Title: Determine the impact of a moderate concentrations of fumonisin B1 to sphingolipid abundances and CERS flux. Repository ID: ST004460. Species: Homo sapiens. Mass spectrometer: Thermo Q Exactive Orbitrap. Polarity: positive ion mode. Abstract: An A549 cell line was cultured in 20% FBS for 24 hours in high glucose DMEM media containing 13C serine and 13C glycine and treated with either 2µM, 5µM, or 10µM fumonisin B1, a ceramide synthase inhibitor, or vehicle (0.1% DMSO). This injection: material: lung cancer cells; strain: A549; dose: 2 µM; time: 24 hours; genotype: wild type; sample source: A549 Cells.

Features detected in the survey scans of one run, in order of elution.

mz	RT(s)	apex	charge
516.426	668	5.2e5	-
798.525	668	3.1e5	-
890.612	668	1.9e5	-
776.543	669	1.8e6	1
923.638	669	1.8e6	1
758.286	669	8.7e5	1
801.536	669	7.8e5	-
788.297	669	3.8e5	-
798.279	669	3.7e5	-
821.565	669	3.3e5	-
760.585	669	3.1e5	-
773.353	669	2.3e5	-
1208.798	669	1.8e5	-
674.287	669	1.7e5	-
914.612	669	1.5e6	1
741.524	669	6.9e5	-
589.555	669	3.6e5	-
810.564	669	3.5e5	1
691.575	670	8.1e5	-
756.327	670	7.3e5	1
838.560	670	6.6e5	-
813.575	670	4.3e5	-
919.610	670	3.9e5	-
1481.923	670	3.8e5	1
863.549	670	3.4e5	-
829.597	670	2.6e5	-
1548.133	670	2.6e5	-
664.457	670	1.8e5	-
790.563	670	1.3e6	-
874.275	670	8.4e5	1
595.560	670	6.3e5	-
891.301	670	6.0e5	1
693.581	670	5.7e5	1
642.554	670	4.0e5	-
853.573	670	3.6e5	-
827.591	670	2.5e5	-
898.778	670	2.0e5	-
1486.876	670	1.7e5	-
768.579	671	1.7e6	1
824.761	671	3.7e5	-
1464.894	671	3.5e5	1
740.519	671	1.9e6	-
778.535	671	1.7e6	-
764.293	671	1.3e6	-
734.569	671	8.2e5	1
762.507	671	8.2e5	1
761.344	671	3.6e5	-
391.284	671	2.4e5	-
761.525	671	1.9e5	-
744.317	672	8.9e5	-
617.550	672	8.6e5	-
894.606	672	4.3e5	-
764.559	672	3.8e5	-
540.504	673	1.4e6	1
878.569	673	1.2e6	1
1471.148	673	8.4e5	-
1473.156	673	6.1e5	1
1615.133	673	4.0e5	-
877.580	673	3.0e5	-
1592.147	673	1.7e6	1
835.622	673	1.5e6	-
636.496	673	1.2e6	1
1426.137	673	8.8e5	1
1429.143	673	4.0e5	-
1590.133	673	4.0e5	1
818.594	673	3.9e5	-
712.526	673	3.7e5	-
1494.127	673	3.7e5	-
1421.107	674	1.4e6	1
1459.123	674	1.3e6	1
1210.814	674	1.1e6	1
1384.091	674	5.1e5	1
666.484	674	5.1e5	-
506.442	674	1.7e5	-
741.532	674	1.4e6	-
685.565	674	1.3e6	1
1433.105	674	9.6e5	1
714.506	674	7.7e5	1
1518.126	674	3.6e5	1
1558.138	674	3.5e5	-
378.212	674	3.5e5	-
836.626	675	9.7e5	-
764.544	675	5.9e5	-
1520.138	675	5.8e5	1
1616.143	675	4.5e5	1
876.552	675	3.7e5	-
1614.130	675	3.6e5	-
1066.854	675	2.4e5	-
776.580	675	1.1e6	1
641.550	675	1.1e6	-
910.630	675	7.4e5	-
688.528	675	7.3e5	-
779.539	675	6.1e5	-
1447.123	675	4.5e5	-
661.527	675	3.8e5	-
834.585	675	3.5e5	-
902.579	675	2.6e5	-
913.581	676	9.0e5	-
682.562	676	6.2e5	-
790.313	676	4.9e5	-
750.543	676	3.6e5	-
579.535	676	1.5e6	1
918.606	676	9.3e5	-
741.347	676	7.9e5	-
700.574	676	7.6e5	1
805.571	676	5.3e5	-
520.509	676	3.5e5	-
1620.116	676	3.5e5	-
724.321	677	1.7e6	1
1462.086	677	1.5e6	1
1510.087	677	6.0e5	1
695.630	677	5.5e5	-
1670.134	677	4.9e5	-
873.585	677	4.7e5	-
684.569	677	4.5e5	-
956.623	677	3.0e5	-
744.495	677	1.5e6	1
1450.086	677	1.4e6	1
1560.101	677	9.4e5	1
1536.101	677	8.2e5	1
640.587	677	6.5e5	1
1424.069	677	6.5e5	1
657.235	677	5.0e5	-
1755.157	677	4.4e5	-
1000.288	678	1.0e6	1
852.551	678	4.8e5	-
1568.149	678	4.8e5	-
784.566	678	4.4e5	-
762.543	678	4.1e5	-
429.373	678	3.8e5	-
765.296	678	3.2e5	-
618.554	678	4.9e5	-
1645.128	678	4.9e5	1
1474.088	678	4.7e5	1
551.503	678	3.5e5	-
809.319	678	2.9e5	-
1771.181	679	6.9e5	1
1795.181	679	5.8e5	-
1619.109	679	4.6e5	-
1594.098	679	4.2e5	-
679.566	679	3.5e5	-
998.289	679	1.3e6	1
1457.893	679	1.2e6	1
681.577	679	6.5e5	1
1754.153	679	5.3e5	-
962.544	679	3.7e5	-
597.488	680	1.1e6	1
1679.130	680	1.0e6	1
676.528	680	7.2e5	-
664.491	680	5.2e5	-
1704.126	680	4.5e5	-
447.347	680	3.9e5	-
632.560	680	3.6e5	-
1496.091	680	5.4e5	1
1531.069	680	4.6e5	1
705.526	680	4.1e5	-
897.774	681	1.9e6	-
1681.136	681	1.2e6	-
1456.890	681	1.1e6	-
824.761	681	9.8e5	-
1655.133	681	7.9e5	1
721.459	681	7.3e5	-
489.415	681	5.7e5	-
1607.115	681	4.6e5	-
738.487	681	3.8e5	-
664.457	681	3.1e5	-
837.533	681	3.0e5	-
725.576	681	3.0e5	-
678.543	681	1.9e6	-
1608.116	681	1.3e6	1
736.584	681	9.1e5	1
702.507	681	6.5e5	-
1580.110	681	5.7e5	1
1598.126	681	5.5e5	1
1706.144	681	5.0e5	1
757.708	681	4.9e5	-
1605.100	681	4.5e5	-
368.388	681	4.0e5	-
953.837	681	3.9e5	-
1633.127	681	3.5e5	-
928.592	681	3.4e5	-
726.508	681	3.2e5	-
338.341	681	2.4e5	-
915.595	682	1.8e6	1
737.639	682	1.1e6	-
519.139	682	4.9e5	-
926.817	682	4.1e5	-
532.465	682	3.6e5	-
355.294	682	3.5e5	-
503.107	682	1.3e6	-
1483.908	682	1.0e6	1
898.777	682	8.7e5	-
760.628	682	8.5e5	-
523.472	682	5.0e5	-
505.104	682	5.0e5	-
1621.125	682	4.8e5	-
1563.120	682	4.5e5	-
810.582	682	3.7e5	-
1647.138	682	3.5e5	-
724.321	683	1.6e6	1
696.496	683	1.5e6	1
773.353	683	1.2e6	1
937.578	683	1.0e6	-
679.547	683	9.3e5	-
492.426	683	9.1e5	-
589.556	683	4.3e5	-
1522.108	684	1.7e6	1
1512.102	684	1.4e6	-
1275.095	684	1.3e6	1
714.543	684	1.3e6	1
542.541	684	1.2e6	-
686.557	684	7.0e5	-
922.786	684	6.8e5	-
415.036	684	4.0e5	-
577.519	684	1.9e6	-
1477.104	684	1.4e6	-
625.551	684	1.1e6	-
1549.114	684	7.8e5	1
663.454	684	6.6e5	-
495.527	684	6.5e5	-
840.575	685	1.0e6	-
938.581	685	6.4e5	-
1110.322	685	6.3e5	-
761.344	685	5.6e5	-
1436.126	685	4.8e5	-
503.431	685	4.8e5	-
1497.072	685	1.5e6	-
902.817	685	1.4e6	1
764.292	685	1.2e6	-
744.317	685	1.1e6	-
802.368	685	9.5e5	-
591.571	685	6.4e5	-
517.447	685	5.5e5	-
1622.130	685	5.3e5	-
538.556	686	1.4e6	1
1636.145	686	8.7e5	-
790.608	686	8.6e5	1
1547.099	686	8.3e5	-
702.543	686	7.2e5	-
610.613	686	6.8e5	-
788.559	686	4.9e5	-
767.532	686	1.2e6	-
891.596	686	1.0e6	-
903.597	686	9.3e5	-
1575.131	686	8.1e5	-
744.045	686	7.8e5	-
531.463	686	7.3e5	-
1648.146	686	7.0e5	-
864.801	686	6.6e5	-
913.578	686	4.2e5	-
1496.070	687	1.7e6	-
1440.895	687	1.0e6	1
1623.140	687	7.9e5	1
712.489	687	6.4e5	-
776.559	687	6.0e5	-
908.623	687	1.9e6	1
727.574	687	1.6e6	1
1457.923	687	1.3e6	1
1482.906	687	1.2e6	-
1455.112	687	6.0e5	-
813.286	688	1.0e6	-
623.386	688	8.4e5	1
836.539	688	5.3e5	-
1121.312	688	4.6e5	-
1488.892	688	1.0e6	1
1484.072	688	6.2e5	1
603.535	688	5.9e5	-
752.522	689	1.3e6	1
1486.081	689	1.3e6	1
1109.319	689	8.5e5	2
1470.928	689	7.2e5	-
1238.820	689	5.0e5	1
503.107	689	3.3e5	-
886.581	689	1.5e6	-
693.517	690	1.4e6	-
1425.064	690	1.0e6	-
1469.920	690	1.2e6	-
772.302	690	7.3e5	-
604.539	690	4.2e5	-
772.515	690	4.1e5	-
1264.834	691	1.3e6	1
522.597	691	9.9e5	1
1612.135	691	9.7e5	1
772.575	691	9.2e5	-
831.586	691	8.4e5	-
806.344	691	5.9e5	-
764.293	691	4.8e5	-
835.221	691	3.6e5	-
816.575	691	9.3e5	-
744.318	691	7.6e5	-
768.268	692	1.1e6	-
1513.104	692	1.1e6	-
796.525	692	1.8e6	-
1263.831	692	1.6e6	-
1448.068	692	1.1e6	1
1454.107	692	1.1e6	-
880.590	692	5.0e5	-
817.577	693	7.8e5	-
786.504	693	1.0e6	-
843.308	693	9.8e5	-
1470.906	693	8.3e5	-
1472.911	693	6.1e5	-
1147.333	693	4.9e5	-
704.559	694	1.7e6	1
663.417	694	1.6e6	1
1546.083	694	1.3e6	1
738.505	694	1.2e6	-
821.528	694	7.9e5	-
1550.116	694	7.6e5	-
619.566	694	7.5e5	-
1160.341	694	5.1e5	-
724.320	694	2.7e5	-
586.438	694	1.4e6	1
1341.593	694	8.4e5	-
1562.114	694	7.2e5	1
731.425	694	7.1e5	-
770.062	694	5.7e5	-
1486.029	694	5.3e5	-
1319.610	695	1.3e6	1
1473.073	695	7.4e5	-
1473.113	695	5.3e5	-
753.525	695	3.1e5	-
820.525	696	1.6e6	-
466.535	696	1.3e6	1
1444.019	696	9.2e5	-
577.510	696	5.5e5	-
1172.340	696	5.4e5	-
734.512	696	4.3e5	-
752.560	696	1.9e6	1
744.494	696	1.5e6	-
714.542	696	1.3e6	-
1454.060	696	1.0e6	1
1459.049	696	7.4e5	-
698.264	696	6.0e5	-
728.560	696	4.0e5	-
517.447	696	3.7e5	-
1614.147	697	1.8e6	1
1462.028	697	1.5e6	1
1482.044	697	1.1e6	-
797.528	697	1.0e6	-
805.324	697	9.7e5	-
1448.109	697	7.4e5	1
1160.843	697	6.1e5	-
1520.066	697	5.5e5	-
1472.110	697	5.4e5	-
1554.092	697	4.6e5	-
735.656	697	4.3e5	-
856.321	697	4.2e5	-
1535.097	697	3.6e5	-
364.261	697	3.2e5	-
1472.068	697	8.6e5	-
1438.028	697	8.1e5	1
1456.035	697	7.0e5	-
1480.036	697	6.2e5	1
1525.143	697	6.2e5	-
739.509	697	6.0e5	-
810.278	697	5.3e5	-
1533.098	697	5.1e5	-
509.504	697	5.1e5	-
859.331	698	1.7e6	1
1450.120	698	1.1e6	1
745.497	698	9.0e5	-
1572.098	698	6.7e5	1
1468.075	698	6.5e5	-
1475.127	698	5.0e5	-
378.212	698	4.2e5	-
1483.048	698	7.7e5	-
1458.045	698	7.4e5	-
792.589	698	5.9e5	-
715.546	698	5.8e5	-
1462.082	698	5.3e5	-
775.313	698	3.8e5	-
628.539	698	3.1e5	-
821.589	699	1.5e6	-
754.575	699	1.5e6	-
1072.308	699	9.9e5	-
906.607	699	7.0e5	1
1548.097	699	1.5e6	1
1073.309	699	1.2e6	1
1578.145	699	1.1e6	1
1640.165	699	1.1e6	1
1530.090	699	9.8e5	1
1471.939	699	6.2e5	-
1489.100	699	6.1e5	-
1454.910	699	4.8e5	-
1456.918	699	4.5e5	-
898.778	699	4.0e5	-
1438.122	699	3.9e5	-
321.174	699	3.0e5	-
934.639	700	1.9e6	1
812.521	700	8.1e5	1
1469.079	700	7.7e5	-
917.612	700	7.6e5	1
1534.167	700	6.6e5	-
870.602	700	5.4e5	-
1463.087	700	5.2e5	-
1556.105	700	4.9e5	-
1509.164	700	1.6e6	1
730.575	700	8.1e5	-
1484.153	700	6.1e5	-
